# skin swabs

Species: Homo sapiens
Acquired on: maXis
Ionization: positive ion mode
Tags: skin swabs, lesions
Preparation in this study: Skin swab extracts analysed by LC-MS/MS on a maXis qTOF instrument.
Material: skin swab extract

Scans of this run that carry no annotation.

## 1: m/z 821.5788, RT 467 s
164.9151 (333), 183.0791 (256), 185.1948 (432), 206.1327 (233), 225.1069 (222), 280.0963 (176), 284.7809 (474), 468.0492 (230), 505.0011 (275), 509.1021 (199), 539.3110 (444), 557.9094 (333), 568.3907 (207), 577.2788 (195), 580.2102 (222), 587.0537 (203), 672.8623 (432), 689.0514 (210), 728.1484 (268), 764.2108 (306), 764.5543 (203), 799.3675 (402), 817.1761 (207), 817.6234 (291), 818.1421 (210), 818.5518 (566), 818.6273 (425), 819.5713 (999)

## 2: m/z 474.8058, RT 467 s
89.0593 (766), 111.1126 (758), 141.1606 (766), 156.9507 (791), 176.8744 (599), 177.1596 (616), 185.1917 (999), 191.1407 (500), 217.1505 (624), 223.1378 (541), 229.2109 (758), 243.2258 (699), 256.8213 (882), 325.2330 (450), 357.7025 (491), 367.2832 (516), 375.1565 (491), 377.2046 (533), 389.7960 (433), 413.3235 (782), 433.1710 (666), 433.2199 (683), 439.3583 (824), 442.3642 (474), 458.3282 (466), 459.3292 (433), 472.3580 (458), 474.8083 (641)

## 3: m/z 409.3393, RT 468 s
87.0424 (640), 89.0571 (410), 107.0852 (401), 121.0991 (364), 135.0978 (424), 159.1074 (428), 161.1328 (820), 175.1451 (691), 176.1472 (438), 177.1629 (488), 182.0088 (999), 184.1236 (396), 187.1518 (414), 189.1608 (617), 191.1415 (456), 203.1762 (672), 205.1526 (907), 216.1857 (419), 217.1964 (502), 219.0359 (387), 219.1675 (520), 222.2086 (424), 229.1979 (410), 233.9288 (382), 245.1877 (783), 283.2429 (470), 285.2400 (433), 313.2455 (502)

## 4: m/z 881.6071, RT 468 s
96.9208 (200), 203.1789 (311), 227.1225 (407), 277.0890 (208), 285.8857 (211), 370.3107 (192), 416.7400 (277), 441.3834 (280), 499.8092 (254), 518.3173 (415), 520.3185 (338), 550.3470 (223), 552.3594 (188), 608.3994 (261), 619.4142 (292), 654.9383 (338), 674.3183 (338), 700.9661 (204), 701.1226 (188), 721.1874 (204), 780.5750 (223), 803.0118 (246), 821.6063 (227), 821.6886 (257), 877.6769 (388), 877.7202 (204), 878.5812 (261), 879.6282 (999)

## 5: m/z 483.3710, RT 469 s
87.0834 (262), 125.1306 (154), 138.9089 (251), 147.1017 (168), 185.1807 (217), 217.1877 (440), 223.1793 (224), 229.2169 (238), 248.2001 (230), 254.0951 (234), 271.1600 (230), 285.2945 (311), 304.7287 (175), 316.2656 (262), 317.2372 (220), 367.8425 (175), 401.2463 (157), 405.3403 (245), 423.3580 (632), 424.3672 (238), 425.3624 (224), 426.0359 (175), 441.3716 (388), 441.4016 (175), 442.3776 (503), 480.5412 (286), 481.3609 (765), 483.3756 (999)

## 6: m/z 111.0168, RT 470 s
78.9946 (563), 82.9943 (740), 83.0582 (557), 98.0088 (999), 111.0204 (461)

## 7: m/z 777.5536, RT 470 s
143.1031 (411), 176.1391 (370), 198.8552 (488), 229.2092 (341), 232.0987 (388), 337.1072 (517), 365.1410 (758), 372.9161 (423), 433.0064 (353), 443.8969 (605), 451.0902 (358), 475.2375 (370), 495.3619 (335), 503.2195 (376), 561.9725 (388), 572.1103 (500), 585.3618 (388), 617.3036 (335), 618.3145 (464), 707.4916 (447), 732.3617 (500), 736.0331 (558), 743.5544 (370), 759.8293 (564), 773.5225 (535), 774.5353 (999), 775.5424 (940), 775.9941 (505)

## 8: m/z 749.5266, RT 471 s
134.0883 (20), 203.1276 (18), 306.7735 (14), 331.2872 (24), 359.1998 (15), 363.2510 (19), 402.3267 (19), 433.2480 (14), 437.2230 (17), 456.8891 (18), 469.3457 (16), 473.3219 (23), 500.3461 (18), 523.3929 (16), 626.8591 (16), 629.4536 (25), 650.3979 (17), 653.8965 (14), 675.0903 (18), 688.4893 (17), 693.5046 (17), 696.9644 (14), 708.3967 (16), 730.2110 (14), 745.5931 (18), 747.5074 (41), 747.5685 (26), 749.5349 (999)

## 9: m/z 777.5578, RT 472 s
115.0719 (75), 145.1182 (54), 330.9539 (60), 358.9607 (82), 363.2770 (65), 395.2585 (71), 448.4640 (55), 449.3489 (62), 462.7648 (94), 481.3756 (49), 483.3495 (57), 484.3807 (58), 502.9789 (70), 530.3779 (50), 561.3512 (55), 561.9675 (79), 589.1006 (69), 609.1413 (65), 619.8939 (50), 650.2574 (70), 662.4844 (78), 693.9906 (49), 717.7303 (53), 720.5247 (64), 767.2234 (77), 775.0574 (56), 775.5561 (48), 777.5679 (999)

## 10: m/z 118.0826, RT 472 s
117.9544 (102), 118.0615 (120), 118.0837 (999)

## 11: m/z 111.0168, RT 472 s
91.0094 (206), 100.0123 (999)

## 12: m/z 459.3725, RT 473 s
109.0956 (315), 127.1120 (285), 143.1052 (999), 175.1300 (220), 185.1866 (244), 187.1517 (262), 207.0995 (158), 243.2281 (214), 299.9510 (217), 323.2256 (253), 360.7538 (175), 409.0705 (101), 415.0926 (166), 416.3348 (193), 424.3720 (265), 441.3647 (586), 442.2973 (125), 442.3666 (208), 457.3373 (449)

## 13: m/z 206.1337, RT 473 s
160.8982 (83), 170.1162 (200), 188.1294 (149), 196.0991 (59), 206.1368 (999)

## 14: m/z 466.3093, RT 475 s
90.9723 (154), 115.9831 (38), 133.0303 (74), 147.1158 (158), 151.9900 (150), 177.1077 (139), 214.1861 (126), 247.0462 (156), 280.1519 (186), 285.2820 (84), 299.3437 (124), 315.1670 (89), 317.2463 (107), 339.0790 (166), 347.9165 (230), 349.1351 (70), 384.1819 (88), 386.8082 (108), 409.3113 (135), 429.3025 (29), 439.8723 (99), 448.2828 (49), 463.3418 (91), 464.4178 (107), 464.5111 (179), 466.3144 (999)

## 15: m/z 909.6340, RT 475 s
159.1397 (935), 243.2246 (381), 269.1710 (608), 331.1752 (500), 340.1844 (545), 362.7491 (500), 371.2457 (500), 396.2340 (618), 456.2401 (463), 460.4402 (472), 476.2573 (581), 509.4088 (518), 563.2692 (672), 577.3712 (363), 617.4628 (527), 641.9521 (708), 646.6131 (581), 664.6177 (481), 723.3757 (663), 735.0173 (490), 736.4650 (717), 758.7177 (490), 760.6038 (436), 769.8485 (400), 850.6090 (636), 857.9423 (708), 905.6969 (845), 907.5311 (999)

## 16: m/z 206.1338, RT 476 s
95.0476 (69), 166.0961 (116), 188.1259 (106), 206.1370 (999)

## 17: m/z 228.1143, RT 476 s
100.0730 (781), 111.1145 (282), 117.0888 (871), 182.9606 (999), 200.9721 (871)

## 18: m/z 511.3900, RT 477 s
103.0787 (69), 115.0757 (67), 121.0601 (70), 127.1488 (180), 147.0801 (150), 164.1146 (82), 175.0948 (74), 175.1311 (140), 191.9413 (100), 205.1454 (65), 215.1982 (70), 221.1697 (72), 226.0987 (75), 229.2098 (68), 235.9652 (89), 252.1679 (69), 261.2188 (999), 262.2249 (208), 298.3404 (91), 319.2602 (552), 320.2863 (102), 377.3058 (102), 378.3091 (90), 429.3284 (90), 452.2269 (65), 464.3708 (85), 509.3344 (156), 509.5917 (112)

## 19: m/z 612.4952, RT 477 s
101.0680 (412), 117.0878 (418), 131.1266 (581), 132.1026 (381), 133.0832 (493), 169.0766 (468), 174.1059 (587), 177.0761 (318), 217.1185 (331), 239.1433 (581), 249.1802 (618), 259.2578 (350), 269.8259 (450), 284.1602 (811), 393.9198 (450), 418.2361 (424), 467.1859 (362), 469.3011 (331), 481.3709 (406), 517.7408 (343), 543.2822 (500), 571.3448 (362), 577.2961 (325), 595.4745 (999), 596.4837 (468), 609.9404 (350), 610.1432 (568), 610.3215 (524)

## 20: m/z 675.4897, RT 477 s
101.0593 (44), 117.0866 (79), 198.8833 (44), 228.1208 (76), 229.1903 (60), 253.0609 (54), 353.2751 (44), 366.0144 (84), 368.7188 (58), 392.3229 (64), 398.2549 (88), 417.2788 (65), 435.1935 (49), 438.3167 (58), 442.7595 (67), 487.2026 (62), 509.8105 (96), 592.8779 (80), 597.3985 (56), 618.9045 (68), 657.5381 (93), 669.4366 (66), 671.9348 (43), 672.4395 (60), 672.9176 (51), 673.4650 (55), 673.5507 (58), 675.4991 (999)

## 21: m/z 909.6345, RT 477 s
228.1185 (780), 242.1585 (520), 281.0520 (770), 315.1073 (729), 324.7315 (541), 360.7435 (593), 370.9814 (811), 391.2035 (770), 455.2429 (510), 473.3261 (531), 480.3389 (551), 549.2878 (468), 584.1216 (624), 594.9645 (395), 659.4296 (760), 701.5713 (926), 778.1521 (541), 830.8885 (395), 847.4539 (999), 848.5244 (708), 850.8165 (322), 851.5961 (500), 867.0318 (572), 903.1519 (458), 905.6342 (864), 906.6952 (853), 906.9517 (603), 907.6279 (562)

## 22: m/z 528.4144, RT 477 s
117.0912 (456), 118.1040 (675), 161.1106 (373), 176.1317 (527), 204.0591 (379), 206.8874 (494), 228.0708 (302), 246.0682 (521), 259.1946 (269), 262.0650 (274), 319.2587 (318), 351.7750 (587), 352.2486 (346), 355.2469 (631), 376.2576 (379), 388.2317 (351), 404.2247 (291), 487.2882 (263), 489.2526 (247), 493.3689 (258), 511.4101 (889), 512.4932 (357), 513.3993 (252), 525.4075 (439), 525.6097 (999), 526.3640 (252), 526.4264 (357), 528.4178 (384)

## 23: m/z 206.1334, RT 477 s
102.0559 (109), 149.0691 (138), 165.1709 (82), 188.1285 (97), 206.1328 (999)

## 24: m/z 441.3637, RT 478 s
93.0690 (341), 109.0985 (422), 121.1033 (346), 133.1006 (567), 149.1331 (708), 175.1402 (321), 179.1420 (361), 189.1634 (341), 193.1179 (442), 201.1648 (452), 203.1767 (884), 205.1516 (417), 207.1697 (331), 213.1845 (321), 217.1941 (326), 231.1713 (396), 233.1890 (557), 233.2292 (387), 235.2037 (321), 236.9222 (311), 253.1862 (316), 355.2985 (422), 395.3286 (381), 405.3566 (447), 423.3631 (949), 424.3643 (999), 438.8379 (477), 439.3152 (432)

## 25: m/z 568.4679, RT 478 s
89.0584 (227), 133.0856 (302), 191.1242 (95), 234.0859 (106), 265.1582 (128), 313.2858 (173), 314.3450 (213), 337.2521 (120), 350.9183 (134), 391.2382 (173), 405.2442 (106), 408.1798 (116), 428.3326 (225), 445.1944 (83), 487.9194 (148), 503.8978 (100), 506.2311 (102), 508.3799 (136), 517.3304 (171), 524.3143 (122), 551.4550 (404), 552.4490 (148), 552.4803 (152), 565.5591 (162), 565.6334 (87), 566.3750 (197), 566.6196 (467), 568.4709 (999)

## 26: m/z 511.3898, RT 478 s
85.1009 (156), 107.0470 (229), 127.1458 (281), 135.0787 (159), 147.0539 (180), 149.0941 (240), 163.1050 (324), 164.1281 (141), 178.1276 (214), 192.1363 (169), 221.1507 (150), 226.9586 (186), 251.1626 (159), 261.2190 (999), 262.2229 (167), 270.1687 (206), 319.2244 (186), 319.2614 (656), 320.2449 (152), 320.2687 (197), 374.2238 (184), 433.2643 (161), 434.3156 (163), 452.7570 (167), 472.2439 (197), 473.3191 (171), 508.5888 (146), 509.5839 (176)

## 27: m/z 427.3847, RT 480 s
107.0843 (105), 121.1010 (134), 123.1157 (192), 131.1061 (103), 135.1209 (124), 135.1296 (139), 149.1308 (317), 161.1306 (220), 163.1463 (110), 175.1467 (121), 179.1430 (102), 180.1476 (149), 189.1609 (250), 191.1757 (326), 205.1972 (254), 217.1908 (216), 218.1998 (97), 219.2118 (180), 220.2138 (94), 243.2129 (96), 245.2282 (175), 247.2370 (108), 261.2571 (101), 273.2290 (98), 409.3877 (417), 410.3801 (256), 425.3171 (127), 427.3907 (999)

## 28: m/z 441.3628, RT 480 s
95.0834 (54), 110.1002 (130), 147.1194 (105), 150.1368 (71), 173.1275 (72), 176.1628 (157), 189.1687 (184), 203.1103 (75), 203.1755 (127), 205.1582 (124), 217.1147 (78), 232.1315 (130), 235.1667 (134), 273.0032 (121), 287.2275 (113), 325.8221 (99), 331.8182 (105), 361.9789 (102), 379.2506 (71), 381.2948 (51), 391.0089 (62), 423.3482 (160), 424.1259 (71), 425.3670 (29), 439.8403 (107), 441.3578 (999)

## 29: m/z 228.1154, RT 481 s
135.0411 (241), 186.0043 (136), 221.1486 (230), 228.1155 (999)

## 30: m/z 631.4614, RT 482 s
127.1435 (840), 170.0786 (654), 197.1113 (592), 281.0347 (548), 301.7963 (566), 317.1888 (504), 323.0941 (937), 352.3572 (645), 369.2599 (592), 373.1797 (371), 385.2701 (354), 387.2451 (991), 428.6827 (530), 431.2686 (813), 457.7006 (495), 460.2292 (999), 481.3553 (743), 485.4245 (699), 489.3133 (522), 510.4705 (495), 543.5957 (584), 549.2811 (548), 552.1155 (389), 582.8573 (699), 600.4385 (548), 612.5136 (557), 629.3674 (398), 629.4382 (628)

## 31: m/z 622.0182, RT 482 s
131.1033 (153), 133.0826 (127), 162.9049 (121), 175.1571 (123), 185.1054 (132), 233.0352 (128), 241.0998 (109), 255.2486 (150), 267.9454 (178), 269.9326 (117), 291.1788 (182), 294.3625 (127), 317.1668 (144), 325.1391 (130), 351.2419 (121), 373.9554 (109), 418.1924 (119), 431.2635 (128), 446.2822 (109), 456.0008 (123), 482.1797 (127), 535.6757 (132), 540.0129 (180), 543.3536 (127), 584.3766 (157), 619.4267 (999), 619.8943 (391), 620.4359 (391)

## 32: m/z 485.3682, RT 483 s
81.0295 (467), 107.9659 (848), 109.1086 (999), 115.1133 (644), 177.1169 (348), 213.2104 (388), 215.1358 (454), 324.8196 (335), 353.3051 (315), 368.8007 (460), 391.8640 (427), 419.3627 (473), 425.3797 (381), 428.3179 (309), 431.8010 (197), 463.8093 (460), 476.2908 (559), 480.3578 (289), 482.3569 (526), 483.3735 (427)

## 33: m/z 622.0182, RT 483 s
101.0576 (426), 191.1304 (421), 208.9589 (341), 228.1141 (372), 229.1293 (600), 229.9232 (408), 246.9092 (444), 248.9892 (291), 258.2263 (341), 301.2346 (381), 304.2799 (363), 309.2185 (278), 320.0543 (336), 337.7272 (332), 361.2173 (358), 413.9825 (457), 455.9715 (390), 461.2643 (287), 475.9959 (434), 477.9897 (520), 547.3668 (318), 567.0252 (452), 618.4171 (434), 619.3084 (291), 619.4113 (999), 619.9077 (802), 620.1500 (426), 620.4249 (462)

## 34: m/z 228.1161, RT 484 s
100.1095 (546), 114.9664 (834), 169.0976 (659), 173.1312 (773), 200.9707 (866), 210.1213 (999)

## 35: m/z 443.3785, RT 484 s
109.0991 (663), 127.1078 (228), 131.0831 (195), 134.1111 (214), 147.1159 (355), 149.1271 (174), 161.1289 (200), 175.1483 (242), 178.1723 (179), 189.1654 (223), 196.1386 (240), 203.1761 (682), 205.1884 (388), 208.1809 (179), 217.1906 (592), 229.1917 (172), 243.2168 (230), 244.2070 (195), 257.2413 (268), 299.2732 (251), 300.2781 (186), 317.2809 (172), 337.2868 (174), 407.3614 (999), 408.3724 (371), 409.3752 (327), 425.3738 (428), 426.3763 (426)

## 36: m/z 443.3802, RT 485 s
107.0844 (231), 109.0979 (724), 147.1252 (330), 171.1140 (209), 175.1496 (267), 189.1632 (867), 190.1689 (234), 191.1761 (289), 192.1782 (171), 203.1744 (284), 217.1948 (310), 218.1977 (496), 231.2076 (390), 235.2045 (277), 241.1906 (188), 261.1835 (180), 299.2788 (284), 313.2966 (171), 323.2625 (178), 325.2538 (195), 334.1669 (231), 407.3650 (681), 408.3863 (193), 409.4021 (178), 425.3755 (705), 426.3726 (183), 441.3763 (320), 443.3866 (999)

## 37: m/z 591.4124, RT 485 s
140.0606 (29), 171.1555 (29), 177.1769 (39), 191.1260 (16), 197.1215 (20), 213.1005 (19), 214.1077 (21), 215.1031 (22), 287.9515 (15), 289.1895 (18), 290.1443 (16), 291.2236 (20), 313.3071 (24), 329.1921 (49), 332.2173 (17), 361.1671 (16), 375.2144 (23), 379.2591 (18), 396.1692 (21), 447.2483 (19), 465.2741 (18), 505.3177 (22), 537.8701 (22), 538.3595 (23), 588.4540 (62), 589.4355 (52), 589.8942 (18), 591.4211 (999)

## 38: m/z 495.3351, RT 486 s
183.9270 (116), 185.1372 (93), 232.2119 (63), 273.1431 (42), 273.1831 (23), 289.7938 (68), 316.7849 (65), 367.7887 (90), 397.3302 (44), 413.3229 (48), 429.8247 (68), 429.9051 (42), 433.8448 (65), 456.2786 (102), 489.8092 (48), 495.3420 (999)

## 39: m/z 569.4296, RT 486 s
117.0783 (126), 126.0762 (119), 133.0860 (156), 135.0743 (173), 147.1031 (191), 149.1001 (128), 175.1289 (149), 175.1453 (128), 176.0956 (118), 193.1228 (213), 193.1405 (294), 226.2181 (91), 251.1645 (107), 261.2274 (176), 262.2331 (195), 298.3396 (87), 299.3706 (94), 311.2159 (101), 319.2604 (332), 320.2836 (107), 322.1147 (97), 323.0712 (144), 377.3039 (143), 506.2206 (141), 513.3248 (104), 566.6198 (999), 567.1282 (114), 567.6194 (626)

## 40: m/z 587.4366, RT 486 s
85.0992 (534), 101.0572 (374), 117.0877 (397), 145.8290 (999), 164.1165 (679), 165.1110 (435), 173.1283 (557), 206.1332 (808), 233.9979 (526), 242.0657 (458), 251.1597 (755), 261.2154 (648), 262.2199 (664), 269.1714 (496), 281.1220 (519), 289.2307 (648), 352.9099 (633), 360.7548 (473), 436.8001 (519), 467.7320 (626), 474.3524 (488), 494.7099 (412), 505.3154 (374), 569.4402 (534), 569.5266 (534), 571.5288 (389), 579.9324 (702), 584.4694 (755)

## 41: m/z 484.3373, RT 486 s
81.0310 (467), 101.0944 (152), 115.1097 (999), 118.0991 (199), 131.1032 (214), 133.0874 (178), 159.1375 (181), 173.1530 (490), 175.1335 (129), 214.1635 (155), 231.1953 (129), 233.1755 (160), 234.1644 (248), 257.2234 (253), 272.6981 (243), 289.3007 (150), 300.1029 (170), 315.2793 (168), 347.2887 (165), 372.1679 (170), 387.2194 (160), 412.2896 (204), 425.3634 (137), 426.3786 (188), 427.3092 (142), 429.2923 (129), 443.3819 (139), 465.3424 (199)

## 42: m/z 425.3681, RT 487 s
119.0834 (448), 121.0998 (999), 145.0989 (441), 151.1100 (469), 155.0584 (834), 163.1176 (648), 163.1491 (544), 194.1988 (524), 203.1331 (779), 203.1766 (386), 205.1523 (462), 205.1915 (579), 215.1726 (462), 220.2149 (558), 241.1961 (400), 257.1812 (379), 257.2686 (599), 283.2375 (489), 298.0218 (489), 344.7857 (434), 373.2561 (427), 374.3515 (448), 383.2027 (372), 396.3314 (407), 407.3638 (813), 409.3813 (599), 423.2914 (648), 423.3345 (420)

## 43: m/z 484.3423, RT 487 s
89.0610 (295), 116.1097 (151), 145.1211 (237), 163.9055 (222), 173.1545 (999), 175.1281 (262), 185.1349 (300), 228.1192 (265), 231.1893 (305), 249.2029 (164), 271.2604 (166), 283.2490 (197), 286.0838 (121), 286.1503 (149), 289.2384 (209), 309.2774 (199), 311.2246 (149), 364.1894 (207), 369.2584 (159), 387.2737 (134), 395.3697 (179), 423.3311 (106), 429.2827 (479), 441.1522 (136), 443.3893 (189), 446.3912 (121), 482.2500 (151), 482.4569 (136)

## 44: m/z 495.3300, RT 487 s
115.1100 (413), 117.0843 (358), 173.1533 (999), 174.0845 (323), 219.2153 (273), 223.1187 (278), 223.8757 (263), 226.0905 (363), 271.2530 (462), 287.1982 (248), 316.9706 (487), 336.8022 (263), 352.9809 (512), 370.7820 (323), 379.2783 (209), 396.9803 (224), 405.9401 (273), 410.2945 (427), 427.3127 (234), 437.3314 (209), 459.3693 (258), 492.5420 (263), 493.2893 (239), 493.5392 (308)

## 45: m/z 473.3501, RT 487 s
101.0567 (168), 101.0961 (506), 115.0722 (270), 115.1096 (999), 117.0906 (571), 118.0895 (270), 119.0854 (307), 133.0863 (230), 155.1788 (348), 158.1181 (236), 173.1502 (270), 175.1293 (639), 184.8988 (158), 207.0994 (248), 219.8896 (279), 222.9158 (233), 225.9737 (189), 229.1257 (258), 233.1711 (394), 291.2176 (304), 297.0569 (174), 367.2620 (158), 397.3347 (171), 419.3521 (236), 457.3686 (242), 471.1023 (391), 471.3329 (177), 471.3512 (199)

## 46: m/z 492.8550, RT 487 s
80.9468 (734), 94.0599 (836), 115.1068 (662), 162.9102 (958), 185.1508 (724), 191.1662 (489), 289.1787 (907), 309.2291 (520), 329.3087 (591), 338.7760 (999), 339.1855 (764), 371.2303 (683), 387.2623 (500), 399.9478 (785), 416.2982 (652), 417.3123 (510), 419.3174 (918), 430.2765 (510), 430.8561 (938), 464.2119 (296), 485.3345 (408), 488.7090 (632)

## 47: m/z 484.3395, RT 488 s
95.0852 (307), 115.1055 (120), 117.0921 (315), 169.1954 (419), 173.1471 (999), 189.1604 (501), 261.2524 (191), 271.9378 (120), 291.2223 (203), 307.2436 (153), 330.3209 (133), 348.2652 (344), 358.9687 (108), 368.3407 (199), 369.3002 (166), 370.3254 (522), 371.2409 (352), 371.9920 (211), 393.1146 (236), 403.7606 (464), 425.3301 (352), 426.3785 (270), 429.1989 (187), 443.3980 (274), 449.3366 (286), 481.3611 (286), 481.5845 (386), 482.3609 (332)

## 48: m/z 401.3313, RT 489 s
105.0677 (217), 147.1307 (60), 165.1206 (189), 188.9829 (141), 189.1581 (136), 207.1676 (127), 213.1596 (171), 231.1647 (90), 258.7647 (51), 265.1032 (155), 266.8438 (92), 267.7807 (138), 271.2419 (152), 285.1083 (115), 324.2805 (127), 342.1090 (120), 343.8703 (164), 358.2944 (28), 364.1715 (97), 367.8112 (129), 382.2257 (143), 383.3232 (152), 384.3214 (69), 385.3258 (111), 388.2377 (129), 399.3129 (332), 401.3365 (999)

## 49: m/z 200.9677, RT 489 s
137.9598 (317), 182.9603 (403), 183.0895 (313), 184.0693 (51), 200.9716 (999)

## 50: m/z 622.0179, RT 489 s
87.0765 (256), 133.0961 (252), 159.0965 (195), 177.1605 (123), 191.1436 (169), 206.9631 (207), 228.1187 (250), 229.1196 (159), 229.9040 (115), 279.1308 (125), 288.2758 (107), 292.1897 (143), 307.2032 (113), 337.2138 (139), 362.2599 (125), 370.6664 (149), 379.4240 (141), 390.1992 (207), 405.1909 (161), 476.8034 (131), 478.9817 (111), 481.2581 (177), 584.4597 (111), 603.4319 (119), 619.4238 (639), 619.9365 (215), 620.4198 (397), 622.0256 (999)

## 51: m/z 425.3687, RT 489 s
93.0699 (181), 109.0968 (115), 123.1140 (243), 133.0966 (95), 135.1132 (125), 137.1313 (87), 141.1190 (117), 149.1342 (102), 165.1210 (94), 175.1507 (126), 177.1271 (99), 179.1499 (149), 189.1137 (125), 189.1667 (175), 190.1646 (124), 203.1405 (113), 205.1892 (87), 219.2094 (123), 229.2081 (97), 243.2078 (93), 246.1901 (91), 295.2276 (104), 301.2542 (91), 390.1701 (78), 396.3276 (104), 423.3569 (138), 423.3817 (83), 425.3738 (999)
